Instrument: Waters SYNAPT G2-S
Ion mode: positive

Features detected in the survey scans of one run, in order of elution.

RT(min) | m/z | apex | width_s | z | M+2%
13.18 | 259.915 | 7.7e2 | 40 | - | -
13.18 | 463.876 | 6.6e2 | 45 | - | -
13.18 | 793.472 | 6.0e2 | 25 | - | -
13.18 | 579.017 | 5.7e2 | 28 | - | -
13.18 | 243.940 | 5.5e2 | 28 | - | -
13.18 | 264.844 | 5.3e2 | 20 | - | -
13.18 | 123.940 | 5.1e2 | 133 | - | -
13.18 | 635.499 | 4.9e2 | 20 | - | -
13.18 | 520.817 | 4.7e2 | 88 | - | -
13.18 | 386.841 | 4.7e2 | 93 | - | -
13.18 | 454.830 | 4.2e2 | 20 | - | -
13.18 | 275.889 | 4.1e2 | 28 | - | -
13.18 | 114.893 | 4.0e2 | 105 | - | -
13.18 | 841.958 | 3.5e2 | 17 | - | -
13.18 | 839.485 | 3.4e2 | 28 | - | -
13.18 | 522.815 | 3.4e2 | 37 | - | -
13.18 | 833.239 | 2.9e2 | 28 | - | -
13.18 | 808.397 | 2.7e2 | 33 | 3 | -
13.18 | 844.680 | 2.6e2 | 20 | - | -
13.26 | 260.897 | 9.9e2 | 17 | - | -
13.26 | 792.763 | 9.2e2 | 17 | - | -
13.26 | 724.778 | 8.2e2 | 12 | - | -
13.26 | 124.923 | 7.0e2 | 65 | - | -
13.26 | 698.767 | 6.0e2 | 32 | - | -
13.26 | 588.805 | 5.7e2 | 32 | - | -
13.26 | 624.844 | 5.5e2 | 40 | - | -
13.26 | 396.871 | 5.3e2 | 28 | - | -
13.26 | 290.074 | 3.8e2 | 40 | - | -
13.26 | 749.945 | 3.5e2 | 33 | - | -
13.26 | 227.954 | 2.8e2 | 57 | - | -
13.32 | 121.040 | 5.3e2 | 185 | - | -
13.45 | 127.956 | 8.7e2 | 13 | - | -
13.45 | 121.958 | 3.3e2 | 24 | - | -
13.45 | 156.889 | 2.0e2 | 16 | - | -
13.51 | 241.882 | 5.2e2 | 16 | - | -
13.51 | 131.973 | 1.8e2 | 28 | - | -
13.59 | 105.963 | 6.1e2 | 21 | - | -
13.59 | 102.013 | 3.9e2 | 43 | - | -
13.59 | 134.954 | 2.2e2 | 16 | - | -
13.59 | 127.981 | 2.1e2 | 38 | - | -
13.59 | 153.949 | 2.0e2 | 27 | - | -
13.64 | 135.992 | 8.8e2 | 30 | - | -
13.64 | 149.954 | 8.0e2 | 35 | - | -
13.64 | 197.907 | 5.6e2 | 27 | - | -
13.64 | 111.968 | 5.6e2 | 35 | - | -
13.64 | 116.975 | 5.4e2 | 32 | - | -
13.64 | 230.889 | 4.4e2 | 32 | - | -
13.64 | 100.932 | 4.3e2 | 35 | - | -
13.64 | 201.954 | 3.7e2 | 50 | - | -
13.64 | 130.008 | 3.7e2 | 27 | - | -
13.64 | 182.985 | 3.6e2 | 35 | - | -
13.64 | 154.990 | 1.3e2 | 19 | - | -
13.72 | 139.963 | 8.7e2 | 30 | - | -
13.72 | 247.892 | 7.6e2 | 50 | - | -
13.72 | 237.935 | 6.0e2 | 22 | - | -
13.72 | 303.882 | 5.6e2 | 30 | - | -
13.72 | 275.886 | 5.2e2 | 58 | - | -
13.72 | 124.976 | 4.7e2 | 42 | - | -
13.72 | 136.463 | 4.2e2 | 35 | - | -
13.72 | 389.814 | 3.3e2 | 19 | 1 | -
13.72 | 115.979 | 2.5e2 | 24 | - | -
13.72 | 411.752 | 2.2e2 | 19 | - | -
13.72 | 135.946 | 2.1e2 | 68 | - | -
13.72 | 238.934 | 2.1e2 | 52 | - | -
13.72 | 146.952 | 2.0e2 | 32 | - | -
13.72 | 260.858 | 1.3e2 | 22 | - | -
13.78 | 181.932 | 9.4e2 | 63 | - | -
13.78 | 193.916 | 5.7e2 | 55 | - | -
13.78 | 113.940 | 5.7e2 | 51 | - | -
13.78 | 222.958 | 4.6e2 | 22 | - | -
13.78 | 197.912 | 4.3e2 | 32 | - | -
13.78 | 191.939 | 3.8e2 | 39 | - | -
13.78 | 143.974 | 2.4e2 | 30 | - | -
13.78 | 116.951 | 1.6e2 | 19 | - | -
13.78 | 348.886 | 1.3e2 | 39 | - | -
13.83 | 159.957 | 9.0e2 | 38 | - | -
13.83 | 186.955 | 6.2e2 | 63 | - | -
13.83 | 250.900 | 4.5e2 | 63 | - | -
13.83 | 307.859 | 4.3e2 | 39 | - | -
13.83 | 246.862 | 4.1e2 | 30 | - | -
13.83 | 192.921 | 4.0e2 | 38 | - | -
13.83 | 224.908 | 2.5e2 | 42 | - | -
13.83 | 217.860 | 2.3e2 | 30 | - | -
13.83 | 129.955 | 2.3e2 | 55 | - | -
13.83 | 218.866 | 2.3e2 | 32 | - | -
13.83 | 143.934 | 1.7e2 | 38 | - | -
13.90 | 192.948 | 8.3e2 | 55 | - | -
13.90 | 143.969 | 3.6e2 | 35 | - | -
13.90 | 149.961 | 3.2e2 | 24 | - | -
13.90 | 196.410 | 2.2e2 | 30 | - | -
13.90 | 375.850 | 2.0e2 | 35 | - | -
13.90 | 169.932 | 1.9e2 | 44 | - | -
13.90 | 335.854 | 1.7e2 | 24 | - | -
13.96 | 208.943 | 6.7e2 | 70 | - | -
13.96 | 179.918 | 6.3e2 | 38 | - | -
13.96 | 167.917 | 5.2e2 | 50 | - | -
13.96 | 160.964 | 2.4e2 | 35 | - | -
13.96 | 152.922 | 1.9e2 | 27 | - | -
13.96 | 185.892 | 1.2e2 | 36 | - | -
13.96 | 174.956 | 1.0e2 | 27 | - | -
13.96 | 156.078 | 1.0e2 | 36 | - | -
14.03 | 140.971 | 4.3e2 | 46 | - | -
14.03 | 219.898 | 2.7e2 | 35 | - | -
14.03 | 193.131 | 1.5e2 | 36 | - | -
14.03 | 221.912 | 1.5e2 | 39 | - | -
14.03 | 188.936 | 1.4e2 | 19 | - | -
14.03 | 276.890 | 1.2e2 | 19 | - | -
14.03 | 269.875 | 9.3e1 | 46 | - | -
14.09 | 168.920 | 1.7e2 | 34 | - | -
14.09 | 270.906 | 1.4e2 | 30 | - | -
14.09 | 259.093 | 1.4e2 | 47 | - | -
14.17 | 213.922 | 5.4e2 | 78 | - | -
14.17 | 413.266 | 1.6e2 | 23 | - | -
14.17 | 217.893 | 1.1e2 | 33 | - | -
14.17 | 273.167 | 8.8e1 | 33 | - | -
14.22 | 237.937 | 4.8e2 | 23 | - | -
14.22 | 269.912 | 3.4e2 | 44 | - | -
14.22 | 209.937 | 3.3e2 | 39 | - | -
14.22 | 156.965 | 1.6e2 | 39 | - | -
14.22 | 110.060 | 1.4e2 | 27 | - | -
14.22 | 149.928 | 1.2e2 | 42 | - | -
14.22 | 227.939 | 9.6e1 | 39 | - | -
14.28 | 229.152 | 2.1e2 | 42 | - | -
14.28 | 240.003 | 1.5e2 | 44 | - | -
14.28 | 199.943 | 1.4e2 | 47 | - | -
14.29 | 114.092 | 1.7e2 | 60 | - | -
14.29 | 396.787 | 1.3e2 | 31 | - | -
14.29 | 260.863 | 1.2e2 | 20 | - | -
14.37 | 140.068 | 2.9e2 | 44 | - | -
14.37 | 152.921 | 1.3e2 | 16 | - | -
14.42 | 199.180 | 2.9e2 | 40 | - | -
14.42 | 128.973 | 1.1e2 | 28 | - | -
14.50 | 286.921 | 3.9e2 | 75 | - | -
14.50 | 194.954 | 1.7e2 | 41 | - | -
14.56 | 143.055 | 2.9e2 | 41 | - | -
14.56 | 121.029 | 1.6e2 | 51 | - | -
14.56 | 158.095 | 1.4e2 | 23 | - | -
14.56 | 140.995 | 1.2e2 | 31 | - | -
14.64 | 138.986 | 2.0e2 | 25 | - | -
14.64 | 141.935 | 7.1e1 | 14 | - | -
14.74 | 270.915 | 9.5e1 | 17 | - | -
14.78 | 138.965 | 1.1e2 | 12 | - | -
14.78 | 279.096 | 1.0e2 | 33 | - | -
